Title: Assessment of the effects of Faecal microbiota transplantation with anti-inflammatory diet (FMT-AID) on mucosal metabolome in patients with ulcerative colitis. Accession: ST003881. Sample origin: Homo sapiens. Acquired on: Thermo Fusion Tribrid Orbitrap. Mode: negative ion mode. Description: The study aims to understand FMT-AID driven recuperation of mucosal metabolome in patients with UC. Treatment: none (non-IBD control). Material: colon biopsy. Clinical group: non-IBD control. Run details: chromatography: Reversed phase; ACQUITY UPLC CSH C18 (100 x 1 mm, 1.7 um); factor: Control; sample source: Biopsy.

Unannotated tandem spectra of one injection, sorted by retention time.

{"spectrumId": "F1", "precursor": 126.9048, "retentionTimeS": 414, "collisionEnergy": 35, "data": [[126.904, 1.00], [103.449, 0.11], [83.183, 0.12], [82.606, 0.11], [65.501, 0.11], [61.199, 0.11], [57.245, 0.10], [56.214, 0.11], [54.382, 0.12], [51.100, 0.12]]}

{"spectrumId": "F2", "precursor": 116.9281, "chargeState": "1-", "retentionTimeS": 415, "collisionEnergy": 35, "data": [[116.928, 0.95], [100.925, 0.03], [99.925, 1.00]]}

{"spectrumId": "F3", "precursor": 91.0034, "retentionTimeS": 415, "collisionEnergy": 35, "data": [[69.218, 0.89], [64.212, 1.00], [50.650, 0.90]]}

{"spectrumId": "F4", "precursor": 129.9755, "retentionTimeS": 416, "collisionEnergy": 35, "data": [[124.936, 0.06], [97.931, 0.07], [88.040, 0.21], [63.076, 0.06], [61.988, 1.00]]}

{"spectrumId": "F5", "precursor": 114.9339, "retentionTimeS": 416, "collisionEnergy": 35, "data": [[114.933, 0.90], [97.931, 1.00], [77.982, 0.07], [50.081, 0.07]]}

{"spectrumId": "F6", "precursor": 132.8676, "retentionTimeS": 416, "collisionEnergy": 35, "data": [[132.867, 0.44], [115.920, 1.00], [102.937, 0.05], [102.931, 0.24], [100.933, 0.53], [99.925, 0.20], [96.969, 0.05], [78.959, 0.04], [69.945, 0.04], [67.050, 0.03]]}

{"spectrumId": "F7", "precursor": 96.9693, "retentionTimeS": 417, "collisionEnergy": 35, "data": [[79.957, 0.60], [78.958, 1.00]]}

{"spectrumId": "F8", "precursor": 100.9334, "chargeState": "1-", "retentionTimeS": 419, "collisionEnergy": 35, "data": [[90.403, 0.84], [69.869, 0.78], [66.988, 1.00], [66.954, 0.83], [64.929, 0.90], [61.715, 0.83], [60.209, 0.86], [55.653, 1.00]]}

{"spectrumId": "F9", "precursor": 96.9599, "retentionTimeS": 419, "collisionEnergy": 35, "data": [[96.959, 1.00], [79.957, 0.32], [78.958, 0.65]]}

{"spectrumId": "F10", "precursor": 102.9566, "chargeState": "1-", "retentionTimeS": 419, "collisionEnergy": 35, "data": [[97.372, 0.73], [95.337, 0.86], [89.215, 0.86], [80.714, 1.00], [76.666, 0.87], [72.391, 0.91], [66.757, 0.82], [64.406, 0.82], [64.131, 0.86], [64.027, 0.97], [61.796, 0.82], [58.146, 0.84], [54.125, 0.76]]}

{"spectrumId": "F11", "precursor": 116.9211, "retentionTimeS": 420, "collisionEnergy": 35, "data": [[100.925, 0.03], [99.925, 1.00], [73.029, 0.02]]}

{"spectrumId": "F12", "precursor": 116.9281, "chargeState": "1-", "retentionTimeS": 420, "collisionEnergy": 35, "data": [[116.928, 1.00], [100.925, 0.04], [99.925, 1.00]]}

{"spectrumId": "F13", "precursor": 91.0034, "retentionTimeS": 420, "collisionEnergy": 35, "data": [[83.091, 0.77], [81.378, 0.82], [76.104, 0.87], [66.127, 0.97], [60.425, 0.78], [60.270, 0.82], [58.260, 1.00]]}

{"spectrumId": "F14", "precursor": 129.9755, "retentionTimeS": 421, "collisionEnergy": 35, "data": [[105.499, 0.09], [97.527, 0.09], [96.162, 0.10], [94.647, 0.10], [88.040, 0.31], [83.350, 0.09], [82.590, 0.10], [76.547, 0.10], [61.988, 1.00], [55.197, 0.10], [51.831, 0.11]]}

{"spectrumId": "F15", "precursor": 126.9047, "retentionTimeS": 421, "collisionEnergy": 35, "data": [[126.904, 1.00], [69.063, 0.11], [61.895, 0.10], [53.065, 0.11]]}

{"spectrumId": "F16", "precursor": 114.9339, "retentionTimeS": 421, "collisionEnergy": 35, "data": [[114.933, 0.80], [97.931, 1.00], [95.057, 0.09], [55.064, 0.08], [53.047, 0.10]]}

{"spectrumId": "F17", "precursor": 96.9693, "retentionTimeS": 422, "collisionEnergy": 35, "data": [[79.957, 0.49], [78.958, 1.00]]}

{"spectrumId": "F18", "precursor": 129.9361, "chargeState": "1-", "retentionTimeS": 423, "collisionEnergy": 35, "data": [[91.873, 0.11], [88.040, 0.27], [61.988, 1.00], [57.925, 0.09]]}

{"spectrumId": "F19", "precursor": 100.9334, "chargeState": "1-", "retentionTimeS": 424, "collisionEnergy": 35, "data": [[97.582, 1.00], [64.493, 0.95], [64.223, 0.91], [61.059, 0.99], [52.085, 0.97], [51.763, 0.93]]}

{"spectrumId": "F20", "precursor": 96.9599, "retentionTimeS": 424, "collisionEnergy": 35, "data": [[96.959, 1.00], [79.957, 0.37], [78.958, 0.59]]}

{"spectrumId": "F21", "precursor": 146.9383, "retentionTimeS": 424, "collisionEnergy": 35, "data": [[123.067, 0.04], [102.952, 0.04], [102.948, 0.07], [102.931, 0.18], [94.886, 0.04], [68.076, 0.04], [61.988, 1.00], [59.052, 0.04]]}

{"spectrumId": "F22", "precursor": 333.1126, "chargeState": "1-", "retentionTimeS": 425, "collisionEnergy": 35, "data": [[333.111, 0.11], [290.136, 0.06], [249.803, 0.07], [241.064, 0.42], [196.884, 0.07], [174.862, 0.08], [152.904, 0.08], [128.034, 1.00], [123.008, 0.07], [112.985, 0.35], [106.861, 0.06], [97.962, 0.06], [55.081, 0.07]]}

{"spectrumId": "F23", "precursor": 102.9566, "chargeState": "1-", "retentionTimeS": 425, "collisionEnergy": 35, "data": [[97.260, 0.84], [79.130, 0.95], [74.537, 0.84], [69.967, 0.82], [65.260, 0.95], [60.373, 0.83], [56.618, 0.92], [54.241, 0.77], [53.141, 0.89], [52.912, 1.00], [51.145, 1.00]]}

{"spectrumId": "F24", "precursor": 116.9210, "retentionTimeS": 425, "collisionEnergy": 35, "data": [[100.925, 0.04], [99.925, 1.00]]}

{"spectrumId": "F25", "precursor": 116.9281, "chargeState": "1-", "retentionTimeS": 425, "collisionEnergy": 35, "data": [[116.928, 0.99], [100.925, 0.03], [99.925, 1.00]]}

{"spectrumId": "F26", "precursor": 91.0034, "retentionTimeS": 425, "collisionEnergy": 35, "data": [[87.068, 0.94], [51.051, 1.00], [50.996, 0.99]]}

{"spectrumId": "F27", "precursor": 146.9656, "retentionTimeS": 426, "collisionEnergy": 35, "data": [[102.948, 0.06], [102.931, 0.18], [100.925, 0.06], [73.946, 0.04], [61.988, 1.00]]}

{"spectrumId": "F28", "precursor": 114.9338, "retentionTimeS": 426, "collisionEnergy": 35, "data": [[114.933, 1.00], [113.021, 0.07], [97.931, 0.78], [87.798, 0.07], [81.735, 0.07], [71.582, 0.08], [67.446, 0.08], [57.242, 0.08], [51.245, 0.09], [50.367, 0.08]]}

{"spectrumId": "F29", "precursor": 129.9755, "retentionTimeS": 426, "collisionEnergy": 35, "data": [[88.040, 0.26], [65.044, 0.08], [61.988, 1.00]]}

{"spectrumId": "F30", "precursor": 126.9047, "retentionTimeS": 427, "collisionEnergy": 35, "data": [[126.904, 1.00], [87.863, 0.10], [53.064, 0.09], [53.037, 0.10]]}

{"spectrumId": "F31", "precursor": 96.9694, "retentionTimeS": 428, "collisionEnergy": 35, "data": [[79.957, 0.51], [78.958, 1.00]]}

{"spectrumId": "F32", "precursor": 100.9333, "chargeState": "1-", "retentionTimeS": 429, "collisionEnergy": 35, "data": [[87.934, 0.90], [86.132, 1.00], [82.644, 0.90], [73.655, 0.90], [70.212, 0.92], [65.763, 0.90]]}

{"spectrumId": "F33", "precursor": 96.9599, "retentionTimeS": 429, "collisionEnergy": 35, "data": [[96.959, 1.00], [79.957, 0.38], [78.958, 0.63]]}

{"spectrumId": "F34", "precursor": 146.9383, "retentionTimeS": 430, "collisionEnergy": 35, "data": [[105.133, 0.03], [104.934, 0.04], [102.948, 0.06], [102.931, 0.21], [100.933, 0.07], [100.925, 0.05], [89.024, 0.05], [61.988, 1.00], [54.982, 0.03]]}

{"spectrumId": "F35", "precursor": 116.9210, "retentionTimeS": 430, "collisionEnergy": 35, "data": [[100.925, 0.03], [99.925, 1.00]]}

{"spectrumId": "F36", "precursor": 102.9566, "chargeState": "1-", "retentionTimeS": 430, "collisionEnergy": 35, "data": [[87.120, 1.00], [71.466, 0.96]]}

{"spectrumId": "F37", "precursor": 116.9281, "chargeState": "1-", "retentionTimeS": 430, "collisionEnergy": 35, "data": [[116.928, 0.95], [100.925, 0.05], [99.925, 1.00]]}

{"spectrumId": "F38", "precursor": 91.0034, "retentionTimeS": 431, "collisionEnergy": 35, "data": [[87.135, 0.86], [79.705, 0.89], [79.229, 1.00], [67.782, 0.81], [63.477, 0.79], [62.361, 0.93], [59.814, 0.84]]}

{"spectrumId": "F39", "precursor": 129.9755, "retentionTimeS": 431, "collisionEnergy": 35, "data": [[106.059, 0.07], [97.931, 0.08], [88.040, 0.26], [62.967, 0.08], [61.988, 1.00], [57.935, 0.09]]}

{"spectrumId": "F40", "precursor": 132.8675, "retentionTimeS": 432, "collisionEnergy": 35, "data": [[132.867, 0.26], [115.920, 1.00], [102.937, 0.04], [102.931, 0.17], [100.933, 0.54], [99.925, 0.10], [96.969, 0.05], [70.080, 0.04], [56.904, 0.03]]}

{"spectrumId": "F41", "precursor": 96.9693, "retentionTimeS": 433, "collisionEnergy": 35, "data": [[79.957, 0.49], [78.958, 1.00]]}

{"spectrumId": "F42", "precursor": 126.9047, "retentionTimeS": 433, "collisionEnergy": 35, "data": [[126.904, 1.00], [85.950, 0.08], [83.263, 0.09], [73.596, 0.09], [73.204, 0.08], [66.649, 0.08], [65.959, 0.07], [64.259, 0.08], [62.517, 0.09], [56.527, 0.09], [55.123, 0.08]]}

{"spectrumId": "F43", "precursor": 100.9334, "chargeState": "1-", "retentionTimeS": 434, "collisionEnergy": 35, "data": [[89.900, 1.00], [53.487, 0.93]]}

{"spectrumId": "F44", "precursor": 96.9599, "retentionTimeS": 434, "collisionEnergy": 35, "data": [[96.959, 1.00], [79.957, 0.35], [78.958, 0.68]]}

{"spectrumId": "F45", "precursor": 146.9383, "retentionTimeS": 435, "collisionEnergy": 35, "data": [[102.948, 0.08], [102.931, 0.16], [100.933, 0.05], [100.925, 0.05], [89.024, 0.08], [84.930, 0.04], [61.988, 1.00]]}

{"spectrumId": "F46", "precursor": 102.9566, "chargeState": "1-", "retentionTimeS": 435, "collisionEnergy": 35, "data": [[90.712, 0.89], [79.357, 1.00], [76.521, 0.95], [75.499, 0.89], [75.265, 0.96], [71.321, 0.89], [63.066, 0.80], [58.640, 0.89], [56.940, 0.91], [55.106, 0.97], [53.209, 0.87]]}

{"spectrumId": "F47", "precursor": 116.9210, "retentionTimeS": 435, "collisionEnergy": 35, "data": [[100.925, 0.04], [99.925, 1.00], [73.029, 0.02]]}

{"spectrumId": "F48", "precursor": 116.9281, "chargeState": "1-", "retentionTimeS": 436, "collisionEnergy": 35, "data": [[116.928, 0.97], [100.925, 0.04], [99.925, 1.00]]}

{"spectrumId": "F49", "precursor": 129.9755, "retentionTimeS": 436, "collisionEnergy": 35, "data": [[117.124, 0.07], [97.931, 0.07], [88.040, 0.17], [79.886, 0.06], [67.905, 0.07], [61.988, 1.00], [53.038, 0.06]]}

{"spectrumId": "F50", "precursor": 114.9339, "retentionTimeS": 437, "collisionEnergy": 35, "data": [[114.933, 0.95], [113.284, 0.09], [97.931, 1.00], [96.622, 0.09], [92.115, 0.09], [82.189, 0.08], [68.742, 0.08], [68.573, 0.08], [63.662, 0.08], [62.421, 0.08], [57.708, 0.08], [51.290, 0.10], [50.377, 0.08], [50.133, 0.09]]}

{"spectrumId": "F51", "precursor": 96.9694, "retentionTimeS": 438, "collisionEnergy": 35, "data": [[79.957, 0.46], [78.958, 1.00]]}

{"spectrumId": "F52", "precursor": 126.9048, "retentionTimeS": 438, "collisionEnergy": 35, "data": [[126.904, 1.00], [98.073, 0.08], [89.099, 0.08], [83.277, 0.08], [75.829, 0.07], [66.362, 0.08], [66.118, 0.07], [59.513, 0.09], [58.217, 0.08]]}

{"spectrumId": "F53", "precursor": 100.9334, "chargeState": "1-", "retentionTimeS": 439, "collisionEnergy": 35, "data": [[77.530, 1.00], [63.764, 0.94], [57.139, 0.99]]}

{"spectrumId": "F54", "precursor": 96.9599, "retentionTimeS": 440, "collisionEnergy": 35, "data": [[96.959, 1.00], [79.957, 0.36], [78.958, 0.69]]}

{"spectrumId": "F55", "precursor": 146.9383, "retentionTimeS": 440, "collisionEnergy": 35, "data": [[131.981, 0.04], [106.914, 0.04], [102.948, 0.03], [102.937, 0.06], [102.931, 0.17], [100.932, 0.05], [100.925, 0.04], [98.958, 0.04], [89.024, 0.05], [61.988, 1.00]]}

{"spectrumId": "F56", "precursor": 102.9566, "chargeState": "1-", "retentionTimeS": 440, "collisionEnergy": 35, "data": [[88.891, 0.88], [79.869, 0.80], [71.225, 0.84], [56.383, 1.00], [55.406, 0.90]]}

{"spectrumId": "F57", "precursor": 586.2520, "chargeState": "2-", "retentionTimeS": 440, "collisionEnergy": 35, "data": [[736.362, 0.08], [685.247, 0.10], [586.248, 1.00], [577.244, 0.44], [369.177, 0.09], [339.165, 0.16], [276.576, 0.08], [223.109, 0.08], [181.097, 0.09], [173.467, 0.26], [129.066, 0.33], [104.035, 0.07], [87.056, 0.09], [61.969, 0.07]]}

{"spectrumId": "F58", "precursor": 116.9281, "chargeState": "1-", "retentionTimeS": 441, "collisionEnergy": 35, "data": [[116.928, 0.94], [100.925, 0.04], [99.925, 1.00]]}

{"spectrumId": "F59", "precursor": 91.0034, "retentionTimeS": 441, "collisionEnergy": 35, "data": [[88.794, 0.87], [79.856, 1.00], [62.564, 0.96], [59.227, 0.80]]}

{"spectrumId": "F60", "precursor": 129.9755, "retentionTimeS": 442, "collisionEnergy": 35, "data": [[99.925, 0.08], [90.010, 0.07], [88.040, 0.28], [65.015, 0.07], [61.988, 1.00]]}

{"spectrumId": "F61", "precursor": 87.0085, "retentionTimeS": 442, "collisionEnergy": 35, "data": [[51.203, 1.00]]}

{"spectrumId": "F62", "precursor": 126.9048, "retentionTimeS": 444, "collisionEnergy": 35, "data": [[126.904, 1.00], [106.791, 0.08], [101.236, 0.10], [95.404, 0.10], [88.383, 0.08], [83.191, 0.08], [77.305, 0.09], [64.996, 0.09], [59.566, 0.08], [55.125, 0.08], [50.498, 0.08]]}

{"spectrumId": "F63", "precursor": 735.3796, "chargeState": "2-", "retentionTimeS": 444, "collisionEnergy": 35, "data": [[1068.455, 0.09], [867.174, 0.09], [735.376, 0.89], [726.369, 1.00], [578.956, 0.10], [534.290, 0.19], [511.450, 0.09], [242.150, 0.53], [241.094, 0.15], [231.655, 0.09], [173.472, 0.10], [173.465, 0.14], [145.097, 0.15], [64.424, 0.09]]}

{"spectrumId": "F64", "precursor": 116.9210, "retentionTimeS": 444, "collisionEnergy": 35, "data": [[100.925, 0.05], [99.925, 1.00]]}

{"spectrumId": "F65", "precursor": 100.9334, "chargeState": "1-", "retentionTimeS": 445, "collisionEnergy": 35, "data": [[72.999, 0.93], [68.366, 0.96], [54.858, 0.87], [52.932, 1.00]]}

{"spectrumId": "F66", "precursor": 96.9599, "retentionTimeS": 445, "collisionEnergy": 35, "data": [[96.959, 1.00], [79.957, 0.35], [78.958, 0.69]]}

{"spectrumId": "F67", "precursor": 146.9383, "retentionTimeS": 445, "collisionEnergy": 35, "data": [[139.001, 0.04], [117.979, 0.04], [102.948, 0.04], [102.937, 0.06], [102.931, 0.25], [89.024, 0.05], [61.988, 1.00]]}

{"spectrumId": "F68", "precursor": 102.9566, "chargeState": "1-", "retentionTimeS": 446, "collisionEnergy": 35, "data": [[92.105, 0.76], [90.496, 0.86], [89.189, 0.69], [88.666, 0.73], [83.758, 1.00], [83.460, 0.79], [82.256, 0.94], [72.936, 0.92], [69.289, 0.75], [66.105, 0.76], [64.241, 0.87], [59.489, 0.71], [57.128, 0.77], [54.465, 0.72]]}

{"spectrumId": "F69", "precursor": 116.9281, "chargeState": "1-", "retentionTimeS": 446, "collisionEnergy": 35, "data": [[116.928, 0.98], [100.925, 0.04], [99.925, 1.00]]}

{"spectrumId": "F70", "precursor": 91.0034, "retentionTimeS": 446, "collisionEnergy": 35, "data": [[88.347, 0.82], [79.061, 1.00], [73.701, 0.83], [73.020, 0.87], [72.811, 0.92], [63.467, 0.83], [53.856, 0.99]]}

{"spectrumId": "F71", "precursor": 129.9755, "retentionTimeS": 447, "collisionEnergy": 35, "data": [[97.930, 0.07], [92.885, 0.08], [88.040, 0.19], [79.884, 0.08], [61.988, 1.00], [60.953, 0.06]]}

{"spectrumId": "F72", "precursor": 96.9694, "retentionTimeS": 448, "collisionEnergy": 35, "data": [[79.957, 0.52], [78.958, 1.00]]}

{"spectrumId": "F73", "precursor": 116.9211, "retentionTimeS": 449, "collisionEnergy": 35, "data": [[100.925, 0.04], [99.925, 1.00]]}

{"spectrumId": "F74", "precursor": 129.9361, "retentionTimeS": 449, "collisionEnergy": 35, "data": [[101.217, 0.07], [88.040, 0.22], [84.437, 0.08], [69.467, 0.07], [67.957, 0.07], [61.988, 1.00], [60.332, 0.08], [58.394, 0.08], [55.246, 0.07], [50.209, 0.07]]}

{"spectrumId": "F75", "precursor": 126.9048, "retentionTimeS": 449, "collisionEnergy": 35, "data": [[126.904, 1.00], [115.541, 0.08], [110.203, 0.09], [100.223, 0.08], [77.117, 0.08], [66.546, 0.08], [53.651, 0.09], [51.223, 0.10]]}

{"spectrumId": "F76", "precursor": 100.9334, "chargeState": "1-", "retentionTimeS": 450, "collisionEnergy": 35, "data": [[96.555, 0.73], [94.366, 0.73], [88.611, 1.00], [88.545, 0.72], [87.539, 0.75], [62.825, 0.68], [56.919, 0.77], [54.854, 0.66], [54.487, 0.69], [52.805, 0.68], [50.786, 0.76]]}

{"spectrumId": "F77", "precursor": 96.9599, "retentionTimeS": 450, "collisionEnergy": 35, "data": [[96.959, 1.00], [79.957, 0.33], [78.958, 0.62], [62.978, 0.01]]}

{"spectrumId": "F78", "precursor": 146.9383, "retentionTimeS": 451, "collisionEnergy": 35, "data": [[115.890, 0.04], [115.879, 0.04], [102.948, 0.05], [102.937, 0.04], [102.931, 0.19], [100.933, 0.04], [100.925, 0.05], [61.988, 1.00], [52.926, 0.03]]}

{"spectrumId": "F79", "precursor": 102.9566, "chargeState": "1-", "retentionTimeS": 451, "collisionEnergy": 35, "data": [[100.593, 0.89], [100.352, 0.94], [98.294, 1.00], [92.273, 0.84], [72.468, 0.79], [71.581, 0.87], [70.880, 0.94], [64.502, 0.99], [57.323, 0.88], [56.266, 0.86], [55.330, 0.93]]}

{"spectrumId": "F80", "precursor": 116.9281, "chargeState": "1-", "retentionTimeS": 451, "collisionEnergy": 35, "data": [[116.928, 0.97], [100.925, 0.05], [99.925, 1.00]]}

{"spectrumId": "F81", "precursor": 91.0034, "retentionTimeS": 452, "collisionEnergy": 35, "data": [[84.168, 1.00], [69.086, 0.85], [67.424, 0.78], [56.848, 0.97], [55.830, 0.85]]}

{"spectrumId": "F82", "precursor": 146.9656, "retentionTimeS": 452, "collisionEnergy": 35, "data": [[102.937, 0.06], [102.931, 0.29], [100.933, 0.05], [89.024, 0.06], [71.013, 0.04], [70.033, 0.04], [61.988, 1.00]]}

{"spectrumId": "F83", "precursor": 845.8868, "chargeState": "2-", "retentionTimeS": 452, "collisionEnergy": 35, "data": [[845.883, 1.00], [836.876, 0.41], [772.828, 0.18], [402.212, 0.24], [384.202, 0.18], [339.166, 0.23], [225.086, 0.24], [224.139, 0.17], [181.097, 0.60], [173.465, 0.28], [145.061, 0.19], [115.051, 0.81], [113.071, 0.18], [109.016, 0.44]]}

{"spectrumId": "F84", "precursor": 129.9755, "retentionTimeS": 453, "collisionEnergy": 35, "data": [[118.899, 0.08], [106.033, 0.08], [88.040, 0.21], [66.886, 0.07], [61.988, 1.00]]}

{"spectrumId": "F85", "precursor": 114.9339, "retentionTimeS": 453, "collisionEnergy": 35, "data": [[114.933, 0.92], [101.054, 0.09], [97.931, 1.00], [61.971, 0.08]]}

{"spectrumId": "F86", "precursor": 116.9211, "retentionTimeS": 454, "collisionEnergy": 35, "data": [[100.925, 0.05], [99.925, 1.00]]}

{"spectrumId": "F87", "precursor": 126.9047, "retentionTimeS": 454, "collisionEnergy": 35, "data": [[126.904, 1.00], [116.001, 0.08], [82.899, 0.08], [80.912, 0.08], [55.067, 0.08]]}

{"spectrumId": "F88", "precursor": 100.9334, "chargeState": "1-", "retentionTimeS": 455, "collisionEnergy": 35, "data": [[99.291, 0.77], [93.140, 0.72], [90.495, 0.82], [85.706, 0.74], [78.828, 1.00], [72.555, 0.68], [60.999, 0.75], [59.776, 0.73], [59.386, 0.73], [58.391, 0.80], [55.012, 0.67]]}

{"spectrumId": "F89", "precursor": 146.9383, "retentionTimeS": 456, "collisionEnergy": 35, "data": [[144.020, 0.04], [111.934, 0.04], [105.895, 0.04], [102.931, 0.31], [100.933, 0.07], [89.024, 0.09], [61.988, 1.00]]}

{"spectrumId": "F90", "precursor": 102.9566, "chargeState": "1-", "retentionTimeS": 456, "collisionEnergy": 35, "data": [[60.502, 0.96], [59.817, 0.80], [59.631, 0.93], [55.115, 0.89], [53.452, 1.00]]}

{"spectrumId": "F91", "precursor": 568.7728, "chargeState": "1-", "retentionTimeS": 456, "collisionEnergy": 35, "data": [[126.904, 1.00]]}
